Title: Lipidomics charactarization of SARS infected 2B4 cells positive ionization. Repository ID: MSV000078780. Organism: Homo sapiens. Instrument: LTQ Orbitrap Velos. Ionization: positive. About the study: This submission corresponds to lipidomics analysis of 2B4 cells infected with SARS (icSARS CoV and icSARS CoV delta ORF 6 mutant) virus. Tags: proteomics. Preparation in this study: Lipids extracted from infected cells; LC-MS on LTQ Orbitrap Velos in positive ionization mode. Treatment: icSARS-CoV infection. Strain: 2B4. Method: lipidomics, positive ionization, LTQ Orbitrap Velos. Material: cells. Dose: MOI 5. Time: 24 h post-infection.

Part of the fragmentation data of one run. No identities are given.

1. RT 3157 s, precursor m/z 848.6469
#m/z | Relative
184.0150 | 100
663.6427 | 5
707.6432 | 63
788.6307 | 6

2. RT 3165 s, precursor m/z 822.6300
#m/z | Relative
184.0020 | 100
184.8972 | 5
681.6212 | 73
762.6287 | 5
763.5980 | 20

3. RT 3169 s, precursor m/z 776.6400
#m/z | Relative
183.9926 | 100
184.9879 | 21
185.9792 | 8
385.2423 | 20
390.2414 | 7
392.2587 | 58
733.5241 | 8
758.5632 | 11

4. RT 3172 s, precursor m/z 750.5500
#m/z | Relative
184.0032 | 17
185.0274 | 5
359.2430 | 11
361.2730 | 18
364.2492 | 100
365.2495 | 6
387.2726 | 45
390.2800 | 72
392.2853 | 38
609.5653 | 14
707.5019 | 5
732.5688 | 34

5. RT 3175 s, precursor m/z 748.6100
#m/z | Relative
184.0265 | 100
185.0182 | 15
186.0179 | 5
364.2485 | 31
385.2802 | 12
607.5862 | 25
730.5354 | 6

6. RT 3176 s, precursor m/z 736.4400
#m/z | Relative
183.9969 | 66
185.0007 | 18
185.9993 | 6
294.2735 | 5
321.9594 | 22
322.9760 | 7
361.3298 | 11
362.3458 | 34
379.3720 | 33
380.3677 | 100
611.5912 | 5
612.5685 | 6
718.5718 | 10
719.4108 | 62

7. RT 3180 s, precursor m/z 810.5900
#m/z | Relative
184.0541 | 91
625.5504 | 11
627.5888 | 14
628.6877 | 16
629.6793 | 75
630.6619 | 52
631.6693 | 10
632.6827 | 7
646.7025 | 6
647.6791 | 33
648.6837 | 27
669.6494 | 6
750.6353 | 11
751.6030 | 100

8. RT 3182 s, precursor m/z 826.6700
#m/z | Relative
183.9863 | 41
184.9617 | 8
627.5681 | 100
685.6334 | 19
767.5552 | 10
783.5489 | 21
784.5597 | 7
808.7072 | 22

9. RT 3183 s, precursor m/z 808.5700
#m/z | Relative
184.0498 | 15
447.3729 | 6
616.6821 | 6
628.6568 | 100
630.6758 | 11
646.6573 | 40
749.5825 | 7

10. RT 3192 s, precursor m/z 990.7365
#m/z | Relative
311.3874 | 9
316.2736 | 8
477.4272 | 6
509.2059 | 10
577.4578 | 7
591.4630 | 7
593.2034 | 9
605.7408 | 13
616.6146 | 10
637.8440 | 8
647.9330 | 12
648.6477 | 36
662.8301 | 10
666.1208 | 14
666.8276 | 100
690.7251 | 11
691.6635 | 35
706.6000 | 10
710.7228 | 17
724.8605 | 16
752.5871 | 11
761.6909 | 6
766.8618 | 10
772.4229 | 6
796.8662 | 12
798.1298 | 10
855.6338 | 7
899.3495 | 9
901.5040 | 14
908.7722 | 8
932.6644 | 7
946.4992 | 8
958.6174 | 6
972.7930 | 99
973.8374 | 32
981.9903 | 26

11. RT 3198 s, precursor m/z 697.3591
#m/z | Relative
305.2803 | 16
323.3049 | 100
339.9910 | 27
641.4804 | 50
679.7097 | 19
680.3456 | 68

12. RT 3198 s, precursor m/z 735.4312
#m/z | Relative
184.0499 | 100
185.0144 | 15
322.0215 | 19
361.3870 | 29
379.3804 | 92
718.3469 | 41

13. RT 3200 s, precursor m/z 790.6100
#m/z | Relative
184.0037 | 74
184.9874 | 18
186.0023 | 6
605.5930 | 100
649.5510 | 17

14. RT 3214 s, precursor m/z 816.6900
#m/z | Relative
184.0207 | 100
185.0361 | 23
186.0231 | 12
631.6101 | 9
757.5586 | 6
797.7161 | 8
798.7444 | 16

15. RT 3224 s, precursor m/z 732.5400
#m/z | Relative
184.0318 | 81
339.3101 | 8
340.2920 | 14
341.2968 | 8
392.3021 | 36
393.3115 | 61
394.3179 | 37
591.6042 | 100
714.6219 | 21

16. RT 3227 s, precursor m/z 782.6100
#m/z | Relative
184.0495 | 16
361.3005 | 5
362.2876 | 8
363.3028 | 5
390.3103 | 12
393.3406 | 7
420.3595 | 25
421.3604 | 41
422.3495 | 23
446.3627 | 8
590.6530 | 5
599.5913 | 4
602.6473 | 100
604.6696 | 11
620.6624 | 46
641.6498 | 24
723.5569 | 25
764.6574 | 14

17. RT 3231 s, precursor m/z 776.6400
#m/z | Relative
184.0318 | 100
185.0194 | 25
186.0302 | 9
385.2843 | 10
390.2675 | 4
392.2791 | 28
652.6271 | 17
758.5952 | 5

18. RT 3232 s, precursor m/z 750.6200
#m/z | Relative
184.0526 | 100
185.0477 | 30
186.0373 | 10
361.2606 | 4
364.2738 | 22
387.2989 | 10
390.2847 | 16
392.3081 | 7
732.6028 | 8

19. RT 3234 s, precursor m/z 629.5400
#m/z | Relative
201.1396 | 7
215.1391 | 9
271.2136 | 4
295.2130 | 19
313.2293 | 58
331.2733 | 5
341.2938 | 42
342.2965 | 20
343.2813 | 12
345.2735 | 9
369.2661 | 7
387.2934 | 73
389.3144 | 90
537.6082 | 5
573.6069 | 4
611.5766 | 100
612.5974 | 9

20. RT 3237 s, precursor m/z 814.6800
#m/z | Relative
184.0020 | 100
184.9714 | 12
795.7120 | 7
796.7224 | 22

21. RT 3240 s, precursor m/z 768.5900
#m/z | Relative
184.0288 | 23
627.5457 | 100
628.2033 | 5
709.5566 | 10

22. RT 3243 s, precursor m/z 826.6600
#m/z | Relative
183.9867 | 100
184.9579 | 10
627.5380 | 68
685.6393 | 5

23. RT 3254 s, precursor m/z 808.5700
#m/z | Relative
184.0479 | 30
388.2977 | 6
420.3465 | 10
421.3429 | 14
422.3593 | 8
616.6612 | 6
628.6520 | 100
630.6611 | 10
646.6530 | 42
667.6480 | 36
749.5494 | 18
790.6730 | 7

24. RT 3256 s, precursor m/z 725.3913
#m/z | Relative
333.3290 | 9
334.3440 | 25
339.9977 | 18
341.0105 | 6
351.3384 | 33
352.3513 | 100
363.3275 | 4
364.2569 | 16
365.2758 | 6
708.7192 | 18
709.3866 | 66

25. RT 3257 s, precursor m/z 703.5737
#m/z | Relative
183.9991 | 100
339.2601 | 9
340.2638 | 9
364.2435 | 37
365.2374 | 32
685.5703 | 23

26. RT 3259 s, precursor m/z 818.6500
#m/z | Relative
184.0376 | 100
185.0077 | 19
186.0127 | 5
633.6330 | 21
677.6261 | 5
759.6027 | 11

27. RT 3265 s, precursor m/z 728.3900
#m/z | Relative
333.3388 | 9
334.3275 | 25
335.3476 | 5
337.2639 | 11
339.2904 | 13
339.9969 | 6
340.9880 | 5
341.9705 | 20
342.9829 | 6
351.3512 | 31
352.3494 | 100
353.3598 | 22
354.4239 | 22
364.2277 | 7
390.2782 | 68
392.2817 | 51
668.5262 | 10
669.4941 | 11
685.6374 | 5
709.8605 | 5
710.6982 | 31
711.3907 | 91

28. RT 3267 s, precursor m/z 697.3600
#m/z | Relative
305.2643 | 16
323.2931 | 100
339.9933 | 24
641.4249 | 14
680.2009 | 90

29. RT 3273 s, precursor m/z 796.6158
#m/z | Relative
184.0197 | 100
184.9398 | 6
655.6092 | 90
736.6270 | 8
737.6001 | 86
753.5915 | 10

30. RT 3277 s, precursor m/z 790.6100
#m/z | Relative
184.0305 | 33
185.0087 | 8
605.5892 | 100
649.5668 | 10

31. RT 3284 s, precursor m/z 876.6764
#m/z | Relative
183.9949 | 100
577.6212 | 12
592.5143 | 5
603.5620 | 6
691.6656 | 9
735.6544 | 85
745.7114 | 7
859.6614 | 4

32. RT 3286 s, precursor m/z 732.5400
#m/z | Relative
184.0193 | 100
392.2765 | 9
393.2802 | 15
394.2916 | 9
591.5903 | 37
714.6092 | 5

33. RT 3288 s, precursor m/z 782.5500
#m/z | Relative
184.0350 | 55
364.2807 | 5
390.3022 | 9
391.3261 | 26
392.3083 | 73
393.3060 | 10
394.3133 | 4
420.3393 | 19
421.3306 | 14
422.3286 | 8
446.3508 | 5
599.5430 | 18
602.6055 | 20
620.6265 | 10
627.5787 | 6
641.6086 | 99
723.5239 | 100
724.1973 | 4
764.6304 | 18

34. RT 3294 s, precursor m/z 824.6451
#m/z | Relative
184.0241 | 100
625.5750 | 5
639.5569 | 5
643.6573 | 5
644.6830 | 4
683.6413 | 55
764.6957 | 5
765.5808 | 8

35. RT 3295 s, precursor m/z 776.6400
#m/z | Relative
184.0146 | 100
184.9983 | 25
185.9797 | 8
385.2550 | 25
387.2637 | 6
390.2514 | 13
392.2690 | 75
591.5496 | 11
633.6166 | 5
634.6180 | 8
635.5919 | 65
652.6329 | 12
733.5426 | 6
758.5722 | 14

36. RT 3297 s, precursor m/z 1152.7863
#m/z | Relative
648.6422 | 23
972.8344 | 12
1134.8856 | 100

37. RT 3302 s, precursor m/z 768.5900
#m/z | Relative
184.0211 | 20
587.6216 | 4
627.5553 | 100
709.5343 | 11

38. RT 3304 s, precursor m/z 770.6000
#m/z | Relative
184.0114 | 85
364.2236 | 6
378.2473 | 4
390.2379 | 5
432.3018 | 11
627.5942 | 4
628.6048 | 6
629.5605 | 100
711.5470 | 61
727.4905 | 6
752.5773 | 6

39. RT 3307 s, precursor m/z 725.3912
#m/z | Relative
333.3118 | 26
340.0213 | 18
351.3087 | 100
708.2560 | 66

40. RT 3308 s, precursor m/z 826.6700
#m/z | Relative
183.9911 | 26
627.5674 | 44
684.6471 | 5
685.6298 | 100
826.6766 | 6
